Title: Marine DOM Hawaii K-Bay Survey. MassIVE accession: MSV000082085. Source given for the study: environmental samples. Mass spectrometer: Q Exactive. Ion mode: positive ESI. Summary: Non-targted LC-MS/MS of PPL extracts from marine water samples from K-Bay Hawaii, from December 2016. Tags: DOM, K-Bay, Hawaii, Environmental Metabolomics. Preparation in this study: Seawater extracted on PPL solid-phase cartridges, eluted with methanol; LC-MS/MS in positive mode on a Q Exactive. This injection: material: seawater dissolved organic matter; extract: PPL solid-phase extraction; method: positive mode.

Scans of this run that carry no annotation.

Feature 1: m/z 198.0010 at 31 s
x:174.9850 int:1000; x:125.0025 int:363; x:198.0008 int:349; x:158.0029 int:201; x:106.9920 int:174; x:176.0132 int:109; x:156.9746 int:69; x:175.9841 int:62; x:97.0076 int:46; x:179.9901 int:42

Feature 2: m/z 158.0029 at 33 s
x:125.0024 int:1000; x:106.9919 int:775; x:97.0076 int:393; x:78.9972 int:226; x:112.9667 int:48

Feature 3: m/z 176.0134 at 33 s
x:125.0024 int:1000; x:106.9919 int:491; x:97.0076 int:243; x:158.0029 int:230; x:176.0134 int:131; x:78.9972 int:71

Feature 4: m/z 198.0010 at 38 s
x:125.0026 int:1000; x:174.9850 int:583; x:158.0030 int:550; x:106.9920 int:512; x:176.0134 int:324; x:198.0009 int:208; x:97.0077 int:146; x:156.9746 int:42

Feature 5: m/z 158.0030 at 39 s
x:125.0025 int:1000; x:106.9919 int:467; x:97.0076 int:407; x:78.9972 int:103

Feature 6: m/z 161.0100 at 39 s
x:137.9898 int:1000; x:120.0237 int:437; x:122.0193 int:324; x:97.0077 int:315; x:111.0233 int:211; x:139.0345 int:185; x:138.0340 int:158; x:84.9598 int:142; x:148.0186 int:122; x:130.0080 int:92; x:120.8783 int:76; x:78.9973 int:70; x:99.0033 int:69; x:139.0182 int:64; x:121.0078 int:48; x:102.0131 int:47

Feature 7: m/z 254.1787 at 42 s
x:254.1750 int:1000; x:196.9616 int:568; x:214.9724 int:543; x:222.9613 int:308; x:212.9317 int:276; x:226.9476 int:71; x:194.9655 int:69; x:186.9770 int:48; x:84.9598 int:47; x:240.9713 int:44; x:230.9428 int:36; x:230.9141 int:35; x:248.9248 int:35; x:178.9710 int:33; x:231.9226 int:31; x:151.0513 int:30; x:184.9370 int:28; x:168.9668 int:26

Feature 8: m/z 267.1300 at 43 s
x:226.9223 int:1000; x:194.9661 int:645; x:244.8925 int:492; x:208.9551 int:485; x:244.9303 int:395; x:224.9275 int:345; x:212.9322 int:287; x:165.0341 int:240; x:226.9479 int:208; x:249.1236 int:186; x:250.1068 int:168; x:208.9810 int:148; x:234.9518 int:127; x:262.9061 int:123; x:84.9599 int:110; x:248.9667 int:106; x:222.9613 int:99; x:253.0080 int:96

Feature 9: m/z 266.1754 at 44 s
x:266.1752 int:1000; x:194.9662 int:845; x:224.9277 int:766; x:242.8934 int:640; x:248.9669 int:411; x:196.9615 int:254; x:234.9516 int:221; x:208.9548 int:198; x:214.9725 int:178; x:208.9823 int:157; x:253.0084 int:132; x:222.9627 int:110; x:249.1235 int:91; x:196.9318 int:80; x:224.9590 int:67; x:178.9713 int:67; x:243.8942 int:65; x:166.8665 int:64

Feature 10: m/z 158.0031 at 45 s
x:125.0024 int:1000; x:106.9919 int:508; x:97.0076 int:423; x:78.9972 int:121

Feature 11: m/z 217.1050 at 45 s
x:217.1050 int:1000; x:203.0162 int:158; x:198.9845 int:119; x:194.9490 int:104; x:193.8902 int:73; x:153.9370 int:65; x:137.0388 int:65; x:206.9403 int:61; x:184.9692 int:60; x:214.9720 int:58; x:198.9540 int:57; x:174.9852 int:54; x:184.9370 int:50; x:202.9036 int:47; x:196.9623 int:45; x:189.0000 int:44; x:168.9750 int:42; x:202.9476 int:39

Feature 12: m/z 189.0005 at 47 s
x:189.0006 int:1000; x:125.0026 int:954; x:106.9920 int:451; x:158.0031 int:373; x:174.9850 int:309; x:139.0182 int:283; x:176.0135 int:242; x:97.0077 int:194; x:111.0233 int:193; x:121.0077 int:157; x:170.9901 int:132; x:158.9902 int:76; x:121.9662 int:71; x:149.0027 int:69; x:165.9850 int:55; x:167.0133 int:52; x:78.9973 int:47; x:166.9433 int:44

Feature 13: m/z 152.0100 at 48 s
x:137.9898 int:1000; x:111.0233 int:933; x:97.0077 int:747; x:120.0237 int:600; x:128.9894 int:584; x:138.0342 int:278; x:125.0026 int:212; x:134.0392 int:177; x:125.0390 int:174; x:78.9973 int:161; x:139.0344 int:143; x:113.0190 int:123; x:139.0181 int:99; x:99.0033 int:98; x:106.9921 int:85; x:93.0128 int:85; x:121.0077 int:72; x:102.0132 int:66

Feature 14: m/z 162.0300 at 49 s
x:111.0233 int:1000; x:97.0076 int:766; x:148.0185 int:636; x:122.0192 int:596; x:139.9866 int:497; x:130.0079 int:459; x:120.0236 int:419; x:128.9507 int:288; x:84.9598 int:269; x:139.0181 int:245; x:139.0344 int:241; x:146.9613 int:195; x:78.9972 int:151; x:140.0296 int:143; x:121.0076 int:130; x:99.0033 int:124; x:116.9720 int:105; x:134.0393 int:100

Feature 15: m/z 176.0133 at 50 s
x:125.0025 int:1000; x:106.9919 int:469; x:97.0076 int:254; x:158.0029 int:250; x:176.0134 int:143; x:78.9972 int:65; x:137.0388 int:48

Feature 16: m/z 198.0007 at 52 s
x:174.9850 int:1000; x:125.0026 int:432; x:198.0010 int:302; x:184.9694 int:296; x:158.0030 int:220; x:106.9920 int:205; x:168.9746 int:155; x:176.0134 int:130; x:156.9745 int:70; x:175.9849 int:68; x:97.0077 int:65; x:158.9772 int:45

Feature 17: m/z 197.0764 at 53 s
x:174.9850 int:1000; x:139.0345 int:278; x:137.0389 int:94; x:156.9744 int:72

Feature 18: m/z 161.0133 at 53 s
x:122.0192 int:1000; x:84.9599 int:867; x:137.9897 int:716; x:139.0345 int:607; x:138.0341 int:576; x:97.0077 int:451; x:120.0237 int:382; x:111.0233 int:201; x:99.0033 int:190; x:102.9703 int:174; x:125.0026 int:154; x:148.0185 int:141; x:133.0173 int:123; x:78.9972 int:109; x:130.0079 int:92; x:151.0280 int:89; x:120.9808 int:86; x:116.9719 int:79

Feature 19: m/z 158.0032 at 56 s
x:125.0024 int:1000; x:106.9919 int:551; x:97.0076 int:414; x:78.9972 int:143

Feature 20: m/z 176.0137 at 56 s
x:125.0025 int:1000; x:106.9920 int:476; x:158.0029 int:258; x:97.0077 int:243; x:176.0134 int:151; x:78.9972 int:64

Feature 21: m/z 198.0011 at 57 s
x:174.9849 int:1000; x:125.0025 int:975; x:158.0029 int:531; x:106.9919 int:481; x:198.0008 int:326; x:176.0133 int:295; x:97.0076 int:144; x:156.9744 int:76; x:175.9847 int:65; x:78.9972 int:44; x:179.9902 int:41

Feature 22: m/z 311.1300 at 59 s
x:288.9268 int:1000; x:284.9549 int:365; x:293.1131 int:365; x:267.1335 int:112; x:247.1078 int:92; x:209.1178 int:87; x:270.9166 int:87; x:265.1195 int:86; x:260.9346 int:77; x:234.0741 int:69; x:247.1796 int:67; x:272.0050 int:60; x:84.9597 int:60; x:151.0747 int:59; x:266.1047 int:58; x:300.3349 int:57; x:267.0992 int:57; x:191.0696 int:56

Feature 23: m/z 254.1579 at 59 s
x:230.9931 int:1000; x:213.9231 int:350; x:231.9936 int:183; x:212.9299 int:115; x:195.1117 int:113; x:84.9599 int:89; x:232.9727 int:79; x:235.9927 int:75; x:214.9729 int:67; x:194.9655 int:57; x:230.9569 int:53

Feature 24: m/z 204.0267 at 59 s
x:181.0108 int:1000; x:182.9900 int:164; x:171.0264 int:147; x:182.0116 int:90; x:153.0157 int:55; x:173.0059 int:52; x:163.9405 int:45

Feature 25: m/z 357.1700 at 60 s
x:357.1667 int:1000; x:328.9455 int:485; x:254.1634 int:166; x:284.9557 int:110; x:340.1046 int:85; x:346.9576 int:75; x:294.0985 int:44; x:322.0936 int:38; x:339.1173 int:29; x:329.9498 int:27; x:310.9340 int:27; x:287.0549 int:22; x:110.0605 int:21; x:208.0774 int:21; x:276.0909 int:21; x:99.0108 int:20; x:95.0495 int:20; x:268.0779 int:20

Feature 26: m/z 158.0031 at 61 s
x:125.0024 int:1000; x:106.9919 int:547; x:97.0076 int:416; x:78.9971 int:143

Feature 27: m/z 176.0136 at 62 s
x:125.0025 int:1000; x:106.9919 int:470; x:158.0030 int:245; x:97.0076 int:239; x:176.0134 int:144; x:171.0264 int:133; x:78.9972 int:58; x:128.9507 int:44; x:153.0157 int:44

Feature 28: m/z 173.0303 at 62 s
x:150.0143 int:1000; x:122.0193 int:630; x:132.0037 int:216; x:149.9405 int:118; x:99.0033 int:107; x:151.0182 int:66; x:90.9034 int:44

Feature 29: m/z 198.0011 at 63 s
x:174.9849 int:1000; x:125.0025 int:869; x:158.0029 int:476; x:106.9919 int:448; x:198.0007 int:334; x:176.0133 int:264; x:97.0076 int:127; x:156.9744 int:78; x:175.9846 int:66; x:179.9902 int:41

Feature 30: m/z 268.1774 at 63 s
x:222.9612 int:1000; x:226.9217 int:360; x:250.9556 int:303; x:244.9494 int:170; x:240.9725 int:169; x:244.9318 int:166; x:208.9551 int:162; x:258.9366 int:159; x:244.8914 int:122; x:251.1024 int:114; x:178.9713 int:72; x:224.9279 int:65; x:196.9612 int:51; x:152.0704 int:46; x:203.8921 int:45; x:221.9042 int:45; x:223.1070 int:42; x:234.9496 int:42

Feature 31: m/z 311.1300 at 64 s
x:288.9270 int:1000; x:293.1125 int:298; x:260.9332 int:286; x:275.1022 int:85; x:284.9563 int:82; x:267.1342 int:78; x:241.8858 int:78; x:265.1202 int:66; x:287.9325 int:64; x:270.9195 int:61; x:294.0931 int:59; x:276.0866 int:52; x:306.9402 int:51; x:286.9317 int:47; x:293.1438 int:44; x:295.0883 int:42; x:242.2190 int:42; x:117.0846 int:41

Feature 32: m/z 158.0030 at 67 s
x:125.0024 int:1000; x:106.9919 int:543; x:97.0076 int:412; x:78.9972 int:127

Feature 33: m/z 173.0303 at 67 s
x:150.0142 int:1000; x:122.0192 int:598; x:132.0036 int:225; x:99.0033 int:116; x:149.9404 int:93; x:151.0182 int:59

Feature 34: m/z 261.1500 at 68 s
x:219.1340 int:1000; x:139.0868 int:515; x:125.0709 int:507; x:201.1230 int:360; x:237.9084 int:187; x:243.1335 int:184; x:181.0971 int:170; x:256.9404 int:157; x:261.1461 int:146; x:163.0868 int:139; x:84.9601 int:133; x:140.0704 int:131; x:220.1375 int:128; x:167.0810 int:124; x:238.9281 int:115; x:244.1352 int:71; x:243.8816 int:61; x:149.0713 int:59

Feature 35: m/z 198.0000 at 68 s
x:174.9849 int:1000; x:125.0025 int:796; x:158.0029 int:441; x:106.9920 int:393; x:198.0008 int:332; x:176.0133 int:244; x:97.0076 int:109; x:156.9745 int:77; x:175.9845 int:60

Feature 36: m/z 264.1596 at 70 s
x:264.1593 int:1000; x:222.9612 int:819; x:240.9716 int:156; x:247.1074 int:155; x:178.9713 int:109; x:144.0654 int:82; x:223.9644 int:54; x:236.9881 int:43; x:235.9927 int:41; x:126.0548 int:38

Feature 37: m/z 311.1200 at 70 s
x:288.9276 int:1000; x:311.1233 int:778; x:260.9337 int:306; x:294.0974 int:276; x:293.1121 int:230; x:267.1353 int:159; x:284.9562 int:106; x:248.0916 int:90; x:266.1039 int:88; x:275.1024 int:85; x:270.9171 int:78; x:276.0856 int:76; x:204.1023 int:76; x:293.0739 int:70; x:293.1458 int:69; x:295.0921 int:62; x:113.0600 int:59; x:99.0438 int:57

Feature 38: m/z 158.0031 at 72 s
x:125.0024 int:1000; x:106.9919 int:516; x:97.0076 int:417; x:78.9972 int:128

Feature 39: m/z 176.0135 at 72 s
x:125.0025 int:1000; x:106.9919 int:463; x:158.0029 int:257; x:97.0076 int:238; x:176.0134 int:154; x:78.9972 int:58; x:128.9506 int:50

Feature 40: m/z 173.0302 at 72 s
x:150.0143 int:1000; x:122.0193 int:641; x:132.0036 int:232; x:99.0033 int:122; x:149.9406 int:71; x:151.0181 int:56

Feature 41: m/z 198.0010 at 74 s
x:174.9850 int:1000; x:125.0026 int:700; x:158.0030 int:373; x:106.9920 int:343; x:198.0009 int:330; x:176.0133 int:212; x:97.0077 int:102; x:156.9745 int:78; x:175.9845 int:65; x:179.9902 int:43

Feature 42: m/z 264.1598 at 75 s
x:264.1593 int:1000; x:222.9613 int:492; x:240.9717 int:100; x:247.1090 int:58; x:178.9710 int:51; x:144.0656 int:31; x:223.9646 int:30; x:235.9929 int:29; x:194.9657 int:29; x:223.9192 int:25; x:126.0548 int:25; x:236.9872 int:23

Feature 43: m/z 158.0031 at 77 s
x:125.0024 int:1000; x:106.9919 int:502; x:97.0076 int:401; x:78.9972 int:115

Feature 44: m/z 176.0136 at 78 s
x:125.0025 int:1000; x:106.9919 int:461; x:158.0029 int:252; x:97.0076 int:239; x:176.0134 int:146; x:78.9972 int:59; x:128.9506 int:56; x:146.9613 int:40

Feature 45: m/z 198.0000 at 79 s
x:174.9850 int:1000; x:125.0026 int:583; x:158.0030 int:329; x:198.0009 int:326; x:106.9920 int:302; x:176.0134 int:185; x:97.0077 int:90; x:156.9745 int:79; x:175.9844 int:66

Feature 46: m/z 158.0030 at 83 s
x:125.0024 int:1000; x:106.9919 int:491; x:97.0076 int:407; x:78.9972 int:111

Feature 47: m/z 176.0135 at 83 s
x:125.0026 int:1000; x:106.9920 int:469; x:158.0030 int:249; x:97.0077 int:237; x:176.0135 int:151; x:128.9507 int:62; x:78.9972 int:59; x:146.9613 int:40

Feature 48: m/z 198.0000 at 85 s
x:174.9849 int:1000; x:125.0025 int:560; x:198.0008 int:351; x:158.0029 int:318; x:106.9920 int:278; x:176.0133 int:185; x:97.0076 int:83; x:156.9744 int:77; x:175.9844 int:62; x:179.9902 int:42

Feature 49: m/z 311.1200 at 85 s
x:288.9278 int:1000; x:311.1234 int:425; x:260.9333 int:236; x:293.1116 int:200; x:267.1343 int:151; x:270.9191 int:131; x:286.9312 int:65; x:278.9441 int:63; x:266.1008 int:53; x:248.0915 int:45; x:276.0840 int:43; x:306.9348 int:43; x:284.9554 int:42; x:294.1678 int:42; x:206.0816 int:41

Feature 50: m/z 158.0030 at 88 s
x:125.0024 int:1000; x:106.9918 int:531; x:97.0076 int:417; x:78.9972 int:130

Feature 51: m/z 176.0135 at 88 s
x:125.0025 int:1000; x:106.9920 int:466; x:158.0029 int:262; x:97.0077 int:241; x:176.0134 int:155; x:128.9507 int:61; x:78.9972 int:58; x:146.9613 int:41

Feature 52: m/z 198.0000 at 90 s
x:174.9850 int:1000; x:125.0025 int:570; x:198.0008 int:340; x:158.0029 int:313; x:106.9920 int:281; x:176.0133 int:175; x:97.0076 int:88; x:156.9744 int:76; x:175.9844 int:60

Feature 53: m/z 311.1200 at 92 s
x:288.9276 int:1000; x:260.9336 int:370; x:311.1238 int:347; x:293.1142 int:306; x:270.9178 int:190; x:267.1332 int:178; x:294.0972 int:93; x:278.9419 int:80; x:266.1015 int:72; x:295.1270 int:68; x:293.1603 int:66; x:287.9305 int:64; x:206.0818 int:61; x:84.0806 int:58; x:190.0861 int:57; x:294.1378 int:55; x:288.9908 int:53; x:306.9382 int:53

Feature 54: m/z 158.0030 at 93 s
x:125.0024 int:1000; x:106.9919 int:503; x:97.0076 int:419; x:78.9972 int:121

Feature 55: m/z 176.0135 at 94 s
x:125.0026 int:1000; x:106.9920 int:483; x:158.0030 int:258; x:97.0077 int:242; x:176.0135 int:148; x:128.9507 int:61; x:78.9973 int:56; x:146.9614 int:46

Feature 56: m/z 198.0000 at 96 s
x:174.9850 int:1000; x:125.0026 int:603; x:158.0030 int:330; x:198.0009 int:323; x:106.9920 int:309; x:176.0133 int:187; x:97.0077 int:89; x:156.9745 int:78; x:175.9845 int:65; x:179.9903 int:41

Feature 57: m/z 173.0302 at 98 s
x:150.0143 int:1000; x:122.0193 int:611; x:132.0036 int:218; x:99.0033 int:109; x:128.0706 int:86; x:132.0655 int:66; x:151.0181 int:55

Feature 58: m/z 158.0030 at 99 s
x:125.0024 int:1000; x:106.9919 int:517; x:97.0076 int:418; x:78.9972 int:126

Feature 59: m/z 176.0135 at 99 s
x:125.0025 int:1000; x:106.9920 int:462; x:158.0030 int:256; x:97.0077 int:237; x:176.0135 int:152; x:78.9972 int:59; x:128.9507 int:57; x:146.9613 int:44

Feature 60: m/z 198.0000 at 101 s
x:174.9850 int:1000; x:125.0026 int:627; x:158.0030 int:342; x:198.0009 int:338; x:106.9920 int:301; x:176.0134 int:196; x:97.0077 int:87; x:156.9745 int:78; x:175.9846 int:69; x:179.9903 int:42

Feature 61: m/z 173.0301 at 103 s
x:150.0143 int:1000; x:122.0193 int:607; x:132.0036 int:212; x:99.0033 int:108; x:128.0706 int:106; x:132.0655 int:75; x:151.0180 int:55

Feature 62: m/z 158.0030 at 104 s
x:125.0024 int:1000; x:106.9919 int:509; x:97.0076 int:425; x:78.9972 int:123

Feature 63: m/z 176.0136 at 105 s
x:125.0026 int:1000; x:106.9920 int:478; x:158.0030 int:260; x:97.0077 int:258; x:176.0135 int:152; x:128.9507 int:67; x:78.9972 int:58; x:146.9613 int:46

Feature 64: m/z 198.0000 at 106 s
x:174.9850 int:1000; x:125.0025 int:583; x:198.0008 int:333; x:158.0030 int:306; x:106.9920 int:281; x:176.0133 int:171; x:97.0077 int:87; x:156.9745 int:76; x:175.9845 int:66; x:179.9903 int:41

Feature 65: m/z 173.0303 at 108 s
x:150.0142 int:1000; x:122.0192 int:581; x:132.0036 int:217; x:99.0033 int:106; x:151.0178 int:49

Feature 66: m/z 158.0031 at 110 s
x:125.0024 int:1000; x:106.9919 int:498; x:97.0076 int:416; x:78.9972 int:120

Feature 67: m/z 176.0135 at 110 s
x:125.0025 int:1000; x:106.9920 int:482; x:158.0030 int:249; x:97.0077 int:245; x:176.0134 int:149; x:128.9507 int:64; x:78.9972 int:63; x:146.9613 int:44

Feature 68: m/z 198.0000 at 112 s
x:174.9850 int:1000; x:125.0025 int:677; x:158.0030 int:371; x:106.9920 int:345; x:198.0008 int:343; x:176.0133 int:204; x:97.0076 int:105; x:156.9744 int:80; x:175.9844 int:60

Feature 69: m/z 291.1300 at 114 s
x:291.1339 int:1000; x:222.9607 int:458; x:250.9550 int:215; x:273.1230 int:201; x:255.1132 int:48; x:240.9712 int:44; x:145.0656 int:37; x:262.9164 int:33; x:272.9436 int:33; x:188.0701 int:31; x:178.9711 int:30; x:124.0762 int:28; x:245.1295 int:27; x:208.9544 int:24; x:256.0978 int:23

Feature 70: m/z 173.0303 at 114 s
x:150.0143 int:1000; x:122.0193 int:618; x:132.0037 int:216; x:99.0033 int:124; x:151.0182 int:54

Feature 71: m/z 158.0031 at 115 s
x:125.0024 int:1000; x:106.9919 int:480; x:97.0076 int:401; x:78.9972 int:103

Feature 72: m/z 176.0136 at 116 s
x:125.0025 int:1000; x:106.9920 int:452; x:158.0030 int:240; x:97.0077 int:239; x:176.0134 int:150; x:128.9507 int:57; x:78.9972 int:54; x:146.9613 int:41

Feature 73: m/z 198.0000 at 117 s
x:174.9850 int:1000; x:125.0025 int:760; x:158.0029 int:408; x:106.9920 int:372; x:198.0008 int:325; x:176.0133 int:239; x:97.0076 int:110; x:156.9745 int:77; x:175.9844 int:58; x:179.9901 int:41

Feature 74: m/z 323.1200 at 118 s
x:323.1232 int:1000; x:305.1114 int:477; x:261.1322 int:358; x:306.0982 int:350; x:294.9301 int:328; x:279.1340 int:260; x:232.0972 int:170; x:278.1025 int:165; x:287.1038 int:121; x:122.0597 int:105; x:95.0491 int:105; x:140.0699 int:104; x:277.1164 int:103; x:190.0863 int:99; x:288.0862 int:94; x:278.1390 int:88; x:138.0547 int:85; x:262.1062 int:85
